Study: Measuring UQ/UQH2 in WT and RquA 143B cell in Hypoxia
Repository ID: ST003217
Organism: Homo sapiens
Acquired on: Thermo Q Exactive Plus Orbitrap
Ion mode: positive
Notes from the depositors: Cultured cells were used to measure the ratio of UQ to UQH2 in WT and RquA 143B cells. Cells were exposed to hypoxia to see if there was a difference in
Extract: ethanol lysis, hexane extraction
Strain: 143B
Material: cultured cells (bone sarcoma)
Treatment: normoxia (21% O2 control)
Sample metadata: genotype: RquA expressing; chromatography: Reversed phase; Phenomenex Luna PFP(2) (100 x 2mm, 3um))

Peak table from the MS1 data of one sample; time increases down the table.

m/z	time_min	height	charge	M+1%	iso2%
867.501	9.75	6.9e4	-	-	-
617.639	9.75	4.4e4	-	-	-
626.618	9.75	3.6e4	-	-	-
756.562	9.76	1.6e5	-	-	-
605.327	9.76	8.1e4	-	-	-
854.493	9.76	6.9e4	-	-	-
820.481	9.76	6.2e4	-	-	-
802.056	9.76	5.9e4	-	-	-
644.400	9.76	4.0e4	-	-	-
806.043	9.76	7.9e4	-	-	-
848.006	9.76	5.3e4	-	-	-
851.683	9.76	8.4e4	-	-	-
852.507	9.76	5.8e4	-	-	-
875.500	9.76	7.6e4	-	-	-
780.042	9.76	7.2e4	-	-	-
869.492	9.76	5.3e4	-	-	-
635.486	9.76	5.0e4	-	-	-
652.391	9.76	3.1e4	-	-	-
874.490	9.77	8.1e4	-	-	-
737.553	9.77	7.3e4	-	-	-
628.625	9.77	4.2e4	-	-	-
866.501	9.77	4.3e4	-	-	-
694.567	9.77	3.8e4	-	-	-
738.028	9.77	3.3e4	-	-	-
678.538	9.77	3.9e4	-	-	-
868.526	9.77	3.4e4	-	-	-
760.041	9.77	6.2e4	-	-	-
792.031	9.77	5.1e4	-	-	-
847.464	9.77	7.3e4	-	-	-
763.030	9.77	7.2e4	-	-	-
941.477	9.78	6.5e4	-	-	-
769.031	9.78	5.6e4	-	-	-
783.028	9.78	5.4e4	-	-	-
874.497	9.78	5.0e4	-	-	-
751.027	9.78	4.9e4	-	-	-
723.054	9.78	3.8e4	-	-	-
863.651	9.78	9.2e4	-	-	-
803.651	9.78	8.0e4	-	-	-
765.047	9.78	5.2e4	-	-	-
868.498	9.78	3.6e4	-	-	-
